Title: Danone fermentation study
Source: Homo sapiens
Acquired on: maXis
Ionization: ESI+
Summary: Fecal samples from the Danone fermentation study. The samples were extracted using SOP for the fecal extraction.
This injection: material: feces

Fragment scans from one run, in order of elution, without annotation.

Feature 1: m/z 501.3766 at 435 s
501.3766   999 / 499.3748   187 /
498.2773   39 / 499.2791   19 /
498.3733   15 / 241.0332   12 /
165.1597   9 / 113.1296   8 /
303.1387   8 / 423.3544   8 /
494.3323   7 / 307.2154   7 /
315.1740   7 / 345.9749   7 /
155.1062   7 / 313.0880   7 /
331.2312   7 / 463.3194   7 /
499.1520   6 / 161.1383   6 /
223.0223   6 / 442.2103   6 /
163.1086   6 / 195.0269   6 /
455.2978   6 / 244.0902   6 /
465.3667   6 / 470.3348   6 /
167.0332   5 / 197.1461   5 /
239.1562   5 / 357.1547   5 /
101.0726   5 / 210.1331   5 /
221.1347   5 / 343.1444   5

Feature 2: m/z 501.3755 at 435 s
501.3765   999 / 499.3734   364 /
498.2780   126 / 499.2759   80 /
498.2311   22 / 498.3517   20 /
133.0716   18 / 315.1739   18 /
227.1258   18 / 303.2020   15 /
124.1164   15 / 482.3782   14 /
152.1135   14 / 267.1545   14 /
442.2098   13 / 85.0322   13 /
473.3315   12 / 409.6998   11 /
481.3408   11 / 161.1292   10 /
245.1384   10 / 184.2167   10 /
421.7926   10 / 142.9508   10 /
228.1310   10 / 329.9477   10 /
483.3612   10 / 183.1393   9 /
492.2338   9 / 498.1724   9 /
93.0600   9 / 183.1059   9 /
368.7429   9 / 457.2804   9 /
225.1201   8 / 497.4206   8

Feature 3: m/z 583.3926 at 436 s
583.3967   999 / 567.4402   62 /
337.0831   51 / 273.1867   50 /
267.1628   49 / 581.3809   48 /
233.1727   47 / 568.4554   46 /
117.0911   44 / 580.9240   39 /
572.8959   37 / 237.1521   36 /
244.1638   35 / 283.1661   34 /
181.0847   31 / 580.4107   31 /
133.0882   30 / 309.0713   30 /
351.2117   30 / 429.0174   30 /
512.2632   30 / 157.1019   29 /
165.1683   29 / 175.1345   29 /
239.0633   29 / 246.8815   28 /
371.2492   28 / 513.3765   27 /
251.0533   26 / 422.2774   26

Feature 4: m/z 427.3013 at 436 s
427.3016   999 / 425.2879   444 /
185.1328   110 / 411.3574   92 /
173.0925   90 / 289.3029   88 /
411.2771   79 / 121.0650   74 /
95.0868   72 / 165.1221   72 /
329.1255   70 / 408.3311   70 /
203.9069   67 / 337.2115   65 /
381.2050   65 / 263.8574   63 /
412.3592   63 / 90.0570   61 /
128.1079   61 / 225.1570   61 /
283.2472   61 / 199.1121   58 /
231.2066   58 / 282.2363   58 /
209.1301   56 / 401.8316   56 /
409.3461   56 / 144.0897   54 /
213.1620   54 / 239.1826   54 /
391.3428   54 / 425.3717   54 /
109.0982   52 / 135.1180   52 /
225.0723   52 / 233.1533   52

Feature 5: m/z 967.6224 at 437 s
967.6188   999 / 963.6560   84 /
87.0429   72 / 965.6439   56 /
921.6017   50 / 508.3123   44 /
922.6010   44 / 965.5322   44 /
715.3516   43 / 963.5660   43 /
778.2797   42 / 115.0775   41 /
853.8413   41 / 227.1191   40 /
911.5458   39 / 935.6151   37 /
319.1763   36 / 356.0938   36 /
952.0102   35 / 755.8213   34 /
438.2261   33 / 87.8723   32 /
141.0913   32 / 373.2337   32 /
473.3229   32 / 175.1122   31 /
520.3544   31 / 655.2934   31 /
838.0547   31 / 844.2087   31 /
937.1068   31 / 109.0990   30 /
175.0786   30 / 483.3547   30 /
778.1109   30 / 922.6447   30

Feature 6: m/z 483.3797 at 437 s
483.3808   999 / 481.3591   344 /
444.3510   131 / 225.1293   87 /
315.1785   78 / 290.1860   76 /
85.1038   72 / 465.3946   68 /
123.1220   66 / 399.3283   62 /
170.0899   59 / 214.1757   59 /
445.3491   59 / 481.8275   57 /
291.2728   55 / 377.2421   55 /
195.0358   53 / 281.1844   53 /
379.3237   53 / 425.2873   53 /
87.0451   51 / 197.0500   51 /
463.3664   51 / 480.2532   51 /
357.1451   49 / 462.3560   47 /
127.1478   45 / 203.1781   45 /
297.1839   45 / 303.3006   45 /
163.1176   42 / 210.0240   42 /
343.3035   42 / 344.2228   42 /
366.3146   42 / 480.4078   42

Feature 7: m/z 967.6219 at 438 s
967.6184   999 / 963.6593   57 /
741.1982   51 / 963.6074   47 /
965.6064   44 / 965.5710   42 /
403.2760   41 / 177.1145   39 /
485.2056   38 / 922.6083   37 /
615.5104   36 / 653.4598   35 /
511.3387   32 / 169.1206   31 /
365.1557   31 / 149.0625   30 /
921.5961   30 / 143.1042   29 /
459.3550   29 / 621.3498   29 /
149.8666   28 / 165.0666   28 /
217.0498   28 / 341.7244   28 /
758.4454   28 / 101.0950   27 /
145.0832   27 / 417.3325   27 /
581.3367   27 / 948.6095   27 /
201.0093   26 / 493.3275   26 /
945.5582   26 / 964.6468   26 /
231.1195   25 / 280.1505   25

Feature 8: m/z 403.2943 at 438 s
171.1373   999 / 172.1384   159 /
401.2973   113 / 211.1498   97 /
89.0566   89 / 99.1179   89 /
401.3390   83 / 401.2416   73 /
148.0770   67 / 155.1808   67 /
124.9371   65 / 159.1180   65 /
341.2890   65 / 267.0584   62 /
215.0221   57 / 163.0774   54 /
259.1119   51 / 260.1400   48 /
283.2672   46 / 337.2039   46 /
165.8360   43 / 363.1590   43

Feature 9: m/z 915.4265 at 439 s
601.3119   999 / 602.3155   355 /
315.0958   89 / 789.9847   60 /
603.3107   59 / 179.0669   43 /
499.2480   42 / 677.9739   42 /
545.2535   41 / 259.0328   40 /
527.2407   35 / 229.9222   26 /
247.9320   25 / 321.9306   22 /
471.1786   22 / 443.1760   20 /
245.9346   17 / 501.2605   17 /
319.9353   15 / 657.9644   15 /
543.9655   14 / 912.6011   14 /
433.9507   14 / 431.9513   13 /
177.0291   13 / 565.9247   12 /
655.9683   11 / 601.1771   11 /
545.9635   10 / 565.9652   10 /
387.1169   10 / 605.2957   10

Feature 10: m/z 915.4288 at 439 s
601.3126   999 / 602.3176   313 /
315.0972   95 / 603.3169   60 /
259.0347   53 / 789.9839   46 /
527.2437   42 / 677.9760   41 /
545.2452   32 / 247.9327   30 /
499.2434   27 / 565.9618   26 /
321.9273   24 / 546.2530   19 /
179.0672   19 / 471.1759   16 /
443.1779   15 / 500.2549   14 /
245.9352   13 / 528.2481   13 /
316.0956   10 / 427.1852   10

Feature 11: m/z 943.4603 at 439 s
601.3121   999 / 602.3158   394 /
315.0975   108 / 603.3159   77 /
481.2760   73 / 601.2462   50 /
259.0337   48 / 499.2420   38 /
545.2455   28 / 483.3792   28 /
471.1747   25 / 528.2469   25 /
602.2537   24 / 445.1976   23 /
527.2354   23 / 483.2823   21 /
179.0661   20 / 482.2870   19 /
203.1288   18 / 260.0378   18 /
601.1596   15 / 443.1740   14 /
316.1057   14 / 579.3230   13 /
940.6596   13 / 501.2609   11 /
159.0198   11 / 602.2158   11 /
117.0776   11 / 425.1660   11 /
369.1069   10 / 604.3301   10

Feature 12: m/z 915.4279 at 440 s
601.3124   999 / 602.3146   303 /
315.0970   105 / 603.3124   60 /
259.0353   50 / 677.9784   43 /
789.9919   40 / 527.2384   40 /
471.1753   33 / 545.2463   30 /
499.2458   24 / 179.0666   22 /
321.9299   20 / 247.9339   19 /
604.3050   14 / 245.9355   13 /
443.1753   13 / 316.0962   11 /
341.9340   11

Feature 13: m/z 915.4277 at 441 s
601.3109   999 / 602.3153   310 /
315.0965   100 / 789.9925   60 /
603.3188   51 / 259.0359   46 /
677.9771   38 / 179.0683   36 /
527.2392   35 / 545.2540   32 /
499.2458   27 / 565.9653   24 /
453.9474   21 / 321.9247   20 /
316.1004   18 / 471.1786   18 /
247.9286   14 / 501.2614   14 /
604.3278   14 / 601.1844   13 /
341.9374   11 / 241.0228   11 /
472.1761   10 / 546.2452   10

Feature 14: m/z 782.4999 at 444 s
782.5012   999 / 780.5312   419 /
780.0229   332 / 445.2312   68 /
779.5032   60 / 778.5399   56 /
779.5531   55 / 133.0888   51 /
780.9457   50 / 283.2722   49 /
772.5074   49 / 337.1173   46 /
173.1425   43 / 780.4422   41 /
282.9854   35 / 749.0234   35 /
761.5213   34 / 768.9510   34 /
265.1473   33 / 735.4692   32 /
203.0315   30 / 411.3451   30 /
484.3887   30 / 771.4089   30 /
772.0543   30 / 134.0739   29 /
262.9975   29 / 471.3037   29 /
742.3573   29 / 169.1623   28 /
225.2405   27 / 632.3492   27

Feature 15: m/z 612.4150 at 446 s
612.4137   999 / 610.4409   82 /
180.9894   77 / 283.2703   70 /
186.1214   58 / 117.0907   57 /
609.9397   54 / 609.4087   50 /
215.1459   46 / 389.2511   45 /
601.9190   42 / 610.3542   37 /
596.3243   34 / 179.0712   32 /
601.4109   30 / 313.1997   29 /
571.3939   28 / 515.2307   26 /
609.3031   26 / 608.8859   24 /
81.0286   24 / 269.1511   24 /
189.1736   23 / 157.0856   22 /
244.1131   22 / 609.3621   22 /
572.3160   22

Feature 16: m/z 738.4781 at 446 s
738.4778   999 / 736.0005   384 /
736.4966   196 / 556.4556   124 /
735.5217   123 / 735.4572   112 /
574.4669   97 / 133.0860   87 /
557.4584   83 / 728.4902   62 /
575.4714   45 / 423.2511   41 /
427.2523   34 / 190.1094   33 /
727.4963   32 / 736.9069   31 /
115.0782   30 / 89.0609   29 /
321.1622   27 / 177.1129   27 /
275.2624   25 / 161.1045   25 /
165.0912   25 / 184.0697   25 /
399.2065   23 / 437.2895   23 /
547.3650   23 / 679.0585   23 /
99.1125   21 / 575.4117   21 /
735.8791   21 / 144.0736   21 /
192.0733   21 / 539.4643   21 /
128.9541   20 / 437.2141   20

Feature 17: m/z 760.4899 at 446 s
760.4886   999 / 758.0139   342 /
758.5067   324 / 757.5504   90 /
751.0203   59 / 217.1549   58 /
117.0856   55 / 757.5115   54 /
757.4094   51 / 269.2827   49 /
758.9533   48 / 87.0427   46 /
133.0788   45 / 740.5713   45 /
757.4514   44 / 228.1721   42 /
261.1887   42 / 153.1300   41 /
283.2602   41 / 357.3025   41 /
342.7683   40 / 429.2553   38 /
451.1920   38 / 188.0986   37 /
445.2354   37 / 758.4272   37 /
205.1233   36 / 322.2570   36 /
395.0490   36 / 731.6265   36 /
727.9191   35 / 338.1084   34 /
714.4820   34 / 748.9813   33 /
754.0300   33 / 166.0889   32

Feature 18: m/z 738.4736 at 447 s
738.4778   999 / 736.5045   423 /
735.9991   414 / 735.5264   337 /
574.4634   108 / 735.4553   75 /
89.0578   59 / 177.1094   55 /
727.9871   42 / 557.4556   40 /
736.3859   40 / 727.4761   38 /
179.0515   30 / 556.4564   29 /
166.0955   29 / 735.3576   25 /
437.3053   24 / 167.9352   21 /
539.4550   21 / 133.0844   20 /
134.0902   20 / 203.1279   20 /
113.1302   20 / 705.5091   20 /
254.1411   19 / 327.1975   19 /
575.4686   19 / 243.1632   19 /
185.0766   18 / 193.2024   18 /
736.2988   18 / 208.1240   17 /
430.1809   17 / 606.3695   17 /
735.6662   17 / 504.3334   17

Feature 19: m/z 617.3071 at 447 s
617.3036   999 / 561.2354   116 /
315.0997   95 / 269.1343   80 /
543.2408   80 / 615.4418   78 /
613.9199   75 / 614.4335   69 /
179.0704   60 / 351.1453   56 /
613.4330   51 / 331.0873   49 /
259.0386   47 / 614.4017   47 /
169.0249   43 / 337.1048   42 /
389.1723   38 / 615.3868   37 /
177.0222   34 / 333.1036   34 /
390.1667   32 / 599.4009   32 /
401.2924   30 / 253.0737   30 /
189.1665   29 / 267.1609   29 /
517.2575   29 / 167.0704   28 /
453.2235   28 / 166.0831   27 /
191.1805   27 / 193.0467   27 /
361.1856   27 / 385.6743   26 /
386.9914   26 / 516.8300   26

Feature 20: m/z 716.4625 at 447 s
716.4653   999 / 713.9889   235 /
89.0598   165 / 714.4883   127 /
221.1405   46 / 705.9683   46 /
133.0857   41 / 714.5455   38 /
177.1136   37 / 265.1615   35 /
399.2158   35 / 713.5230   34 /
188.1034   33 / 705.4667   32 /
713.4845   32 / 178.1133   31 /
377.2180   31 / 713.4480   29 /
714.4186   29 / 338.0987   29 /
283.2626   28 / 80.0573   27 /
124.0829   27 / 367.1408   27 /
635.3818   27 / 355.2924   25 /
617.4199   24 / 529.3550   24 /
643.3971   24 / 698.6041   23 /
298.2336   22 / 222.1476   22 /
227.1230   22 / 713.5701   22 /
713.8190   22 / 97.0428   21

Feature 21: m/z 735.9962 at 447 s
735.9999   999 / 733.5190   359 /
556.4554   337 / 89.0621   265 /
133.0855   225 / 574.4790   217 /
337.1085   212 / 377.2151   193 /
733.4583   155 / 734.4835   134 /
575.4655   129 / 400.2928   118 /
732.5273   118 / 539.4622   110 /
728.4969   107 / 731.5674   107 /
480.2831   104 / 557.4615   104 /
691.4571   102 / 195.0880   99 /
178.1156   96 / 354.1547   96 /
166.0896   94 / 251.1240   94 /
348.3329   94 / 565.3287   94 /
617.2887   94 / 727.4933   94 /
186.1573   91 / 274.1561   91 /
325.2007   91 / 728.5505   91 /
731.2854   91

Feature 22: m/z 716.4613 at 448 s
716.4636   999 / 713.9863   348 /
714.4833   289 / 89.0597   37 /
706.4645   31 / 705.9824   31 /
133.0825   27 / 714.3676   24 /
388.2847   21 / 337.1102   21 /
705.4475   20 / 344.2602   19 /
177.1148   19 / 166.0912   17 /
97.1052   16 / 713.4796   16 /
377.2090   14 / 313.3102   14 /
714.8989   14 / 144.0741   13 /
319.7462   13 / 507.4172   13 /
661.4451   13 / 159.1156   13 /
506.6860   13 / 713.5447   13 /
714.7094   13 / 333.1876   12 /
178.1296   12 / 443.2926   12

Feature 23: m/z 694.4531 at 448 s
694.4490   999 / 691.4966   349 /
692.4769   332 / 691.9766   298 /
133.0864   78 / 89.0607   72 /
177.1127   51 / 333.1888   47 /
683.4613   41 / 320.1835   37 /
377.2150   33 / 166.0920   29 /
692.3771   29 / 144.0771   28 /
691.3706   27 / 134.0898   26 /
639.3741   26 / 691.9097   24 /
199.1355   23 / 151.1138   22 /
221.1422   21 / 287.1468   21 /
583.3626   20 / 665.9123   19 /
691.8678   19 / 375.1889   18 /
683.9622   18 / 366.2604   17 /
175.0951   16 / 684.4459   16

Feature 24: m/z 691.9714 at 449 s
691.9701   999 / 89.0591   429 /
133.0878   396 / 689.4962   366 /
177.1116   291 / 683.4561   273 /
689.3704   267 / 689.4600   225 /
689.9896   212 / 680.9894   144 /
221.1411   142 / 377.2219   131 /
313.3064   129 / 144.0773   123 /
337.1048   117 / 571.3261   103 /
681.9902   103 / 683.9620   101 /
300.7385   89 / 688.4114   87 /
384.3822   81 / 685.9382   81 /
167.0763   79 / 378.2124   79 /
647.3931   79 / 671.2737   79 /
184.0697   77 / 245.1361   77

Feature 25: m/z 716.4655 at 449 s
716.4630   999 / 713.9847   442 /
714.4845   122 / 705.4739   64 /
133.0852   58 / 337.1115   56 /
89.0594   53 / 707.9387   44 /
705.4282   43 / 707.4366   43 /
713.4966   43 / 221.1417   42 /
665.4440   38 / 677.3920   36 /
695.5353   35 / 233.1744   34 /
403.2885   34 / 714.5464   33 /
532.4850   31 / 99.1065   29 /
171.1098   29 / 259.1458   29 /
303.1423   29 / 418.3025   29 /
283.2693   28 / 347.1801   28 /
507.7369   28 / 111.0476   27 /
353.1121   27 / 575.6075   27 /
85.1052   26 / 423.3335   26 /
598.0994   26

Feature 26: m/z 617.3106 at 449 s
617.3082   999 / 315.0956   301 /
259.0370   94 / 613.9164   91 /
615.4368   68 / 487.1648   60 /
269.1422   55 / 614.4236   50 /
543.2404   49 / 561.2314   40 /
517.2465   38 / 401.2899   37 /
179.0678   37 / 390.1715   36 /
599.4252   36 / 389.1789   35 /
119.0893   34 / 299.8989   34 /
613.4069   33 / 515.2457   31 /
167.0646   30 / 287.1161   30 /
600.4443   29 / 139.0861   28 /
614.4869   28 / 279.2056   27 /
223.9347   25 / 331.0990   25 /
397.1765   25 / 143.0466   24 /
351.1175   24 / 319.2048   24 /
251.0912   23 / 458.3996   23 /
614.3482   23 / 177.1131   22

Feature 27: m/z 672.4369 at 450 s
672.4363   999 / 669.9611   330 /
670.4605   243 / 89.0605   97 /
133.0868   68 / 661.9507   56 /
661.4509   43 / 177.1091   36 /
662.4464   32 / 221.1379   27 /
663.9290   23 / 664.4194   22 /
669.4355   21 / 549.8195   20 /
377.2177   19 / 561.3486   19 /
670.3929   19 / 421.2483   18 /
175.0984   18 / 298.1720   17 /
131.0678   17 / 365.1345   17 /
188.1006   16 / 663.4263   16 /
670.3179   16 / 287.1639   15 /
289.1700   15 / 322.2419   15 /
325.1983   14 / 357.6891   14

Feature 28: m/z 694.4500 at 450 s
691.4948   999 / 694.4514   793 /
692.5015   608 / 691.9722   402 /
89.0594   129 / 133.0900   125 /
686.4359   96 / 221.1408   88 /
471.3370   65 / 149.1038   47 /
177.1119   46 / 659.3685   46 /
367.1188   45 / 463.2270   45 /
595.3273   45 / 249.0400   43 /
572.3348   43 / 692.4124   42 /
337.0974   41 / 166.0915   40 /
395.1555   38 / 144.0732   37 /
607.7635   37 / 163.0663   35 /
232.1013   35 / 523.5967   35 /
629.4909   35 / 99.1127   34 /
180.0726   33 / 445.3928   33 /
523.3643   33 / 344.2514   32 /
683.9633   32

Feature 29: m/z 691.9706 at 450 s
691.9708   999 / 322.2430   121 /
337.1060   121 / 135.1038   93 /
325.1978   93 / 688.5204   93 /
685.4185   81 / 689.9899   80 /
683.9656   76 / 89.0544   74 /
117.0906   74 / 123.0500   74 /
411.0569   73 / 571.3387   73 /
689.4837   73 / 689.3499   71 /
184.0710   69 / 493.2996   67 /
471.3008   66 / 300.2376   64 /
338.1089   64 / 384.2446   64 /
227.1352   61 / 521.3527   61 /
680.9770   61 / 80.0556   59 /
97.0673   59 / 166.0887   59 /
505.3676   59 / 683.4541   59 /
539.3041   57 / 177.1044   55

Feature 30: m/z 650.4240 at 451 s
650.4241   999 / 337.1058   614 /
647.4684   477 / 648.4487   313 /
647.9421   179 / 338.1095   93 /
639.9386   80 / 89.0611   67 /
639.4361   64 / 133.0872   61 /
221.1382   39 / 641.4105   29 /
177.1151   26 / 527.8094   26 /
640.9550   23 / 210.1199   21 /
101.0699   20 / 344.7583   20 /
648.3722   19 / 232.1303   19 /
379.2086   19 / 640.4280   19 /
117.0933   18 / 276.1542   18 /
349.1852   18 / 591.2880   16 /
315.0226   15 / 647.3334   14 /
634.4014   14

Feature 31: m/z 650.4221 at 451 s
650.4225   999 / 337.1051   750 /
647.4697   288 / 647.9438   218 /
648.4529   213 / 338.1071   149 /
639.9438   84 / 639.4278   59 /
89.0605   51 / 133.0870   34 /
188.1077   24 / 300.2307   23 /
640.9329   23 / 232.1301   23 /
646.9896   22 / 640.4167   21 /
641.4133   19 / 177.1108   19 /
648.3984   18 / 377.2165   18 /
647.3584   18 / 527.3084   17 /
85.1021   16 / 178.1165   16 /
265.1629   16 / 250.1210   15 /
640.4495   15 / 254.1448   15 /
322.2331   15 / 527.8148   15 /
86.1103   15 / 613.3355   15 /
647.8375   14 / 166.0821   13

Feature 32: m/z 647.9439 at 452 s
337.1056   999 / 647.9417   520 /
338.1089   140 / 89.0576   132 /
639.4286   122 / 639.9315   108 /
210.1144   78 / 177.1094   76 /
133.0880   72 / 640.4445   72 /
645.4164   69 / 645.9725   68 /
645.4708   64 / 85.1017   57 /
641.9105   45 / 645.3686   44 /
637.4639   41 / 644.4496   40 /
322.2431   39 / 646.3442   39 /
144.0769   36 / 188.1050   36 /
479.3539   35 / 208.1127   34 /
90.0644   33 / 344.2552   33 /
232.1232   32 / 389.1222   32 /
149.0609   29 / 393.2228   29 /
375.1976   28

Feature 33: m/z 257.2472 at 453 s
257.2493   999 / 97.1001   152 /
164.9338   103 / 107.0665   79 /
200.1265   77 / 181.1619   75 /
188.1705   70 / 111.0797   68 /
75.0436   65 / 85.0880   65 /
117.0879   65 / 89.0598   63 /
125.0981   63 / 163.0701   63 /
145.1294   61 / 95.0827   58 /
156.0953   58 / 113.1314   56 /
159.1379   56 / 252.9163   54 /
86.1043   47 / 98.9423   47 /
101.0567   47 / 199.1688   47 /
220.1044   47 / 177.1648   44 /
201.1856   44 / 83.0845   42 /
237.2287   42 / 97.0622   40 /
151.0968   40

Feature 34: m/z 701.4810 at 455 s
701.4813   999 / 698.5438   14 /
699.4493   14 / 337.1182   14 /
698.4676   14 / 699.5220   13 /
448.8054   11 / 310.2818   9 /
697.5288   9 / 195.1465   9 /
551.0944   8 / 419.2260   8 /
609.3267   8 / 613.4390   8 /
699.3446   8 / 108.0879   8 /
184.0700   8 / 227.2069   8 /
309.2848   7 / 377.2633   7 /
585.2275   7 / 208.1019   6 /
420.2316   6 / 669.5377   6 /
211.1337   6 / 214.1672   6 /
583.6725   6 / 680.5016   6 /
685.4951   6 / 106.0611   6 /
365.1073   6 / 379.1037   6 /
686.0068   6 / 688.4542   6 /
234.1031   6 / 365.1308   6

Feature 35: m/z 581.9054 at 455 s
581.9112   999 / 89.0604   481 /
133.0873   473 / 573.3917   341 /
573.8851   341 / 155.0998   275 /
574.3967   195 / 579.4263   179 /
177.1115   150 / 579.3507   148 /
461.2621   134 / 313.3143   122 /
144.0770   114 / 188.1038   114 /
357.3381   112 / 575.3727   104 /
570.9230   100 / 574.9013   94 /
265.8573   92 / 90.0665   86 /
463.2546   84 / 580.3215   84 /
262.9955   82 / 393.1698   82 /
458.7860   82 / 253.1217   80 /
337.1013   80 / 243.1159   78 /
261.1244   78 / 575.8707   76 /
136.0908   74

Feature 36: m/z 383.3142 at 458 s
383.3119   999 / 338.3405   284 /
381.1230   40 / 191.0072   37 /
359.1915   29 / 111.1172   27 /
128.1087   26 / 268.2640   26 /
339.3085   21 / 123.1184   19 /
149.1342   19 / 280.3036   19 /
376.3995   19 / 303.2773   18 /
121.1020   17 / 124.1176   17 /
339.1552   16 / 216.0342   16 /
149.9883   15 / 150.1402   15 /
239.2405   15 / 265.2546   15 /
319.3188   15 / 155.0167   14 /
190.9808   14 / 233.0455   14 /
287.8948   14 / 355.9410   14 /
84.0899   13 / 240.2499   13 /
105.0293   13 / 105.0712   13 /
126.0893   13 / 225.1626   13 /
325.1551   13 / 109.0995   12

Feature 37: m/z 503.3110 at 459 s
503.3101   999 / 429.2372   208 /
243.0429   204 / 501.3580   164 /
373.1720   155 / 309.2808   127 /
430.2361   109 / 483.3268   109 /
271.1074   94 / 501.2972   65 /
313.2741   61 / 245.1336   58 /
422.7764   57 / 117.0906   52 /
299.2490   51 / 265.1830   48 /
290.2311   48 / 484.3728   48 /
208.1295   46 / 342.2725   46 /
299.1016   45 / 384.2229   45 /
457.3675   45 / 483.0970   45 /
221.1422   43 / 374.1660   42 /
384.7533   42 / 133.0891   40 /
227.1227   40 / 500.3722   40 /
85.1010   39 / 259.0689   39 /
273.1297   39 / 483.3692   39 /
333.1164   37 / 147.1227   36

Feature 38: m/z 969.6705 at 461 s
969.6745   999 / 965.7201   122 /
967.5843   74 / 951.6326   70 /
967.6689   64 / 621.4179   59 /
965.6619   53 / 553.4204   48 /
87.0413   47 / 559.3790   47 /
89.0612   43 / 966.6913   43 /
966.6147   41 / 577.3849   40 /
177.1133   39 / 967.5264   39 /
445.3129   37 / 134.0945   35 /
207.1310   34 / 491.3298   32 /
591.3508   32 / 616.3829   32 /
396.6559   31 / 965.9575   30 /
463.2591   29 / 815.4874   29 /
529.2902   28 / 535.3755   28 /
551.3216   28 / 965.5604   28 /
349.1628   27 / 761.6127   27 /
473.3368   27 / 681.2994   27 /
952.6374   27 / 213.0639   26

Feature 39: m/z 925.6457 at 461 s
922.0106   999 / 923.0137   246 /
925.6472   169 / 789.9924   107 /
677.9756   83 / 247.9311   50 /
565.9656   44 / 924.0213   42 /
321.9283   36 / 319.9344   32 /
229.9193   24 / 250.9125   23 /
339.9404   22 / 246.9218   22 /
790.9939   22 / 543.9614   19 /
545.9549   17 / 245.9377   16 /
921.6871   16 / 259.9350   16 /
248.9194   13 / 453.9494   13 /
655.9739   12 / 678.9787   12 /
341.9345   11 / 921.6226   11 /
451.9528   11 / 299.9281   11 /
320.9160   10 / 433.9399   10

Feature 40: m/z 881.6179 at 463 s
881.6186   999 / 89.0619   58 /
863.5809   56 / 878.6749   55 /
877.6566   50 / 533.3648   48 /
455.1663   40 / 133.0871   39 /
489.3416   37 / 879.4855   37 /
879.5743   34 / 515.3547   32 /
551.3232   32 / 85.1039   30 /
457.3229   29 / 367.1136   29 /
864.5921   29 / 595.3223   27 /
878.5049   27 / 577.3923   27 /
411.1361   26 / 599.3779   26 /
146.9876   25 / 467.3415   23 /
87.0429   22 / 145.1091   22 /
230.1147   22 / 445.6779   22 /
877.5850   22 / 191.0777   21 /
483.3815   20 / 861.3500   20 /
551.2985   20 / 834.4512   20 /
879.6554   20 / 99.0472   19
